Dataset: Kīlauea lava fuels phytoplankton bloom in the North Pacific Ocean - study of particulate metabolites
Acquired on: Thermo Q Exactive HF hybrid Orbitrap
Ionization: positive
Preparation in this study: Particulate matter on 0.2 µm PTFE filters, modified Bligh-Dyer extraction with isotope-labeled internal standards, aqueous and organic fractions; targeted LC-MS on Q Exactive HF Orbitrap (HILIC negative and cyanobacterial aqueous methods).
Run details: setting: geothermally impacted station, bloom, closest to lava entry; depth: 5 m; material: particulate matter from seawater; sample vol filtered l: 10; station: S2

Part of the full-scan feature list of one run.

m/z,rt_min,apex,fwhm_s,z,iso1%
316.6109,0.60,1.3e6,1,-,-
289.9834,0.60,1.0e6,4,-,-
359.4430,0.60,1.0e6,3,-,-
339.9282,0.60,9.8e5,3,-,-
311.2849,0.60,9.8e5,1,-,-
338.5959,0.60,9.6e5,2,-,-
104.0496,0.60,9.3e5,2,-,-
123.0406,0.60,4.6e8,3,1,4
94.0456,0.60,1.5e8,3,1,1
141.0510,0.60,6.2e7,3,1,4
102.0343,0.60,5.1e7,3,-,-
95.0444,0.60,3.2e7,3,-,-
94.5461,0.60,2.3e7,3,-,-
94.5472,0.60,1.4e7,3,-,-
139.0180,0.60,1.2e7,3,-,-
222.9873,0.60,3.8e6,3,2,43
234.4954,0.60,2.9e6,3,2,40
338.9296,0.60,1.9e6,2,2,62
111.5328,0.60,1.7e6,3,-,-
311.9989,0.60,1.4e6,4,-,-
176.0273,0.60,1.1e6,3,-,-
114.5587,0.60,1.0e6,3,-,-
165.0165,0.60,1.0e6,3,-,-
185.0051,0.60,9.7e5,3,-,-
292.6247,0.60,9.3e5,2,-,-
174.5269,0.61,5.4e7,3,1,2
155.0123,0.61,2.9e7,2,-,-
97.9919,0.61,2.6e7,3,-,-
175.5256,0.61,1.5e7,3,-,-
236.9849,0.61,1.4e7,3,2,36
118.0353,0.61,8.5e6,3,1,14
142.0519,0.61,8.0e6,3,1,7
237.9835,0.61,6.2e6,2,2,28
296.9533,0.61,4.4e6,2,2,56
111.0396,0.61,4.4e6,4,-,-
102.5360,0.61,4.3e6,3,-,-
297.9516,0.61,3.3e6,2,2,36
317.4667,0.61,3.2e6,3,-,-
122.5475,0.61,3.1e6,3,-,-
95.5461,0.61,2.5e6,3,-,-
313.9474,0.61,2.5e6,3,-,-
197.0064,0.61,2.3e6,3,2,33
257.4981,0.61,2.2e6,3,-,-
99.5316,0.61,1.9e6,3,-,-
311.4579,0.61,1.8e6,3,2,51
291.9608,0.61,1.8e6,2,2,60
377.4352,0.61,1.6e6,3,-,-
295.4623,0.61,1.6e6,2,-,-
366.9254,0.61,1.5e6,2,-,-
176.0257,0.61,1.5e6,3,-,-
431.9361,0.61,1.5e6,3,-,-
185.4984,0.61,1.4e6,3,-,-
324.9318,0.61,1.3e6,2,-,-
377.9357,0.61,1.3e6,2,-,-
290.9804,0.61,1.3e6,4,-,-
359.9119,0.61,1.3e6,2,-,-
321.9365,0.61,1.2e6,2,-,-
484.3741,0.61,1.2e6,2,2,90
104.0308,0.61,1.2e6,3,-,-
131.4981,0.61,1.2e6,2,-,-
102.5276,0.61,1.2e6,2,-,-
299.4429,0.61,1.1e6,2,-,-
112.9872,0.61,1.0e6,3,-,-
417.8883,0.61,1.0e6,2,-,-
238.9819,0.61,9.9e5,3,-,-
327.9447,0.61,9.9e5,2,-,-
284.4287,0.61,9.7e5,2,-,-
188.0618,0.61,9.7e5,3,-,-
502.8719,0.61,9.6e5,2,2,100
424.8975,0.61,9.6e5,3,-,-
154.0135,0.61,1.0e8,2,1,2
163.0188,0.61,5.0e7,3,2,22
162.0024,0.61,4.8e7,3,-,-
150.4944,0.61,2.5e7,2,2,11
171.0077,0.61,1.7e7,3,-,-
90.5265,0.61,1.6e7,3,-,-
164.0176,0.61,1.4e7,3,-,-
244.9737,0.61,8.6e6,3,2,27
138.9864,0.61,8.2e6,3,-,-
143.5045,0.61,6.8e6,2,-,-
152.5097,0.61,6.8e6,3,2,10
130.9977,0.61,6.5e6,2,-,-
304.9421,0.61,6.4e6,2,2,41
133.5003,0.61,5.5e6,3,-,-
225.4768,0.61,5.0e6,3,2,39
288.9829,0.61,4.7e6,4,-,-
141.4890,0.61,4.6e6,3,-,-
162.5027,0.61,4.1e6,3,-,-
305.9405,0.61,3.8e6,2,2,30
325.4555,0.61,3.8e6,2,2,38
242.4842,0.61,3.4e6,3,2,26
286.9499,0.61,3.1e6,4,-,-
195.0402,0.61,2.8e6,3,-,-
158.4832,0.61,2.6e6,3,-,-
332.6039,0.61,2.6e6,2,3,88
230.9762,0.61,2.5e6,3,2,31
168.5651,0.61,2.5e6,3,-,-
162.5042,0.61,2.5e6,2,-,-
318.4651,0.61,2.5e6,2,2,47
101.0534,0.61,2.4e6,3,-,-
216.4715,0.61,2.3e6,2,-,-
326.4537,0.61,2.1e6,2,2,32
246.0217,0.61,2.1e6,3,-,-
290.9446,0.61,2.1e6,2,2,42
332.2719,0.61,2.1e6,2,-,-
129.9812,0.61,2.0e6,2,-,-
293.4341,0.61,2.0e6,3,2,56
144.9823,0.61,2.0e6,7,-,-
331.9382,0.61,1.9e6,3,-,-
116.0023,0.61,1.9e6,3,-,-
155.5141,0.61,1.8e6,2,-,-
131.9965,0.61,1.8e6,2,-,-
134.0007,0.61,1.7e6,2,-,-
302.4526,0.61,1.7e6,2,2,57
140.5033,0.61,1.6e6,3,-,-
134.4991,0.61,1.6e6,2,-,-
386.4225,0.61,1.5e6,2,2,60
337.5977,0.61,1.5e6,2,3,90
437.4039,0.61,1.4e6,2,2,58
356.9220,0.61,1.4e6,3,-,-
393.4128,0.61,1.4e6,2,-,-
258.4967,0.61,1.3e6,3,-,-
234.4642,0.61,1.3e6,3,-,-
337.2640,0.61,1.3e6,2,-,-
225.4589,0.61,1.3e6,2,-,-
232.4490,0.61,1.3e6,2,-,-
313.9292,0.61,1.3e6,2,-,-
235.4940,0.61,1.3e6,3,-,-
171.5079,0.61,1.2e6,4,-,-
360.4100,0.61,1.2e6,2,-,-
243.4828,0.61,1.2e6,2,-,-
292.9591,0.61,1.2e6,2,-,-
367.4003,0.61,1.2e6,2,2,69
492.3627,0.61,1.2e6,2,2,87
91.0281,0.61,1.2e6,2,-,-
372.8995,0.61,1.1e6,2,-,-
156.9970,0.61,1.1e6,2,-,-
139.9852,0.61,1.1e6,3,-,-
292.4175,0.61,1.1e6,2,-,-
314.9772,0.61,1.1e6,2,-,-
291.9429,0.61,1.1e6,2,-,-
222.5964,0.61,1.0e6,3,-,-
457.8676,0.61,1.0e6,2,-,-
246.4907,0.61,1.0e6,2,-,-
294.4327,0.61,1.0e6,2,-,-
453.3817,0.61,1.0e6,2,-,-
371.4265,0.61,9.9e5,1,-,-
139.4867,0.61,9.9e5,2,-,-
286.4438,0.61,9.5e5,3,-,-
202.9974,0.62,5.3e7,3,1,3
142.5056,0.62,2.7e7,3,-,-
151.5109,0.62,2.7e7,3,2,24
159.4997,0.62,1.6e7,3,2,10
182.5157,0.62,1.6e7,3,-,-
147.9917,0.62,7.7e6,2,-,-
140.0029,0.62,7.3e6,3,-,-
172.0241,0.62,6.2e6,3,2,23
203.9982,0.62,6.0e6,3,-,-
233.4656,0.62,5.0e6,2,2,23
179.9813,0.62,4.7e6,3,-,-
224.4602,0.62,4.7e6,2,2,22
169.9911,0.62,4.4e6,3,-,-
312.9308,0.62,3.1e6,2,2,33
127.4785,0.62,3.0e6,2,-,-
245.9723,0.62,2.9e6,3,-,-
305.9586,0.62,2.8e6,3,2,60
177.0163,0.62,2.7e6,3,-,-
136.4837,0.62,2.4e6,2,-,-
155.5126,0.62,2.3e6,3,-,-
226.4754,0.62,2.2e6,3,-,-
149.0083,0.62,2.2e6,3,-,-
294.4639,0.62,2.1e6,2,2,48
285.4453,0.62,2.1e6,2,2,55
183.5144,0.62,2.1e6,3,-,-
252.9625,0.62,1.9e6,2,-,-
146.9751,0.62,1.8e6,2,-,-
445.3925,0.62,1.8e6,2,2,68
306.9571,0.62,1.8e6,3,2,52
223.9860,0.62,1.7e6,3,-,-
373.9160,0.62,1.6e6,2,2,69
165.5083,0.62,1.6e6,3,-,-
378.4337,0.62,1.6e6,2,2,64
359.4113,0.62,1.6e6,2,-,-
446.3913,0.62,1.6e6,2,2,53
221.9708,0.62,1.5e6,2,-,-
307.4316,0.62,1.5e6,2,-,-
447.9137,0.62,1.4e6,3,-,-
183.0159,0.62,1.4e6,3,-,-
164.5178,0.62,1.4e6,3,-,-
242.9775,0.62,1.4e6,3,-,-
364.9107,0.62,1.3e6,2,-,-
438.4026,0.62,1.3e6,2,2,58
167.4884,0.62,1.3e6,3,-,-
221.9576,0.62,1.3e6,2,-,-
211.4793,0.62,1.3e6,3,-,-
377.9092,0.62,1.3e6,1,3,65
246.9888,0.62,1.3e6,2,-,-
301.4229,0.62,1.3e6,2,-,-
503.8707,0.62,1.2e6,2,2,83
374.9146,0.62,1.2e6,2,-,-
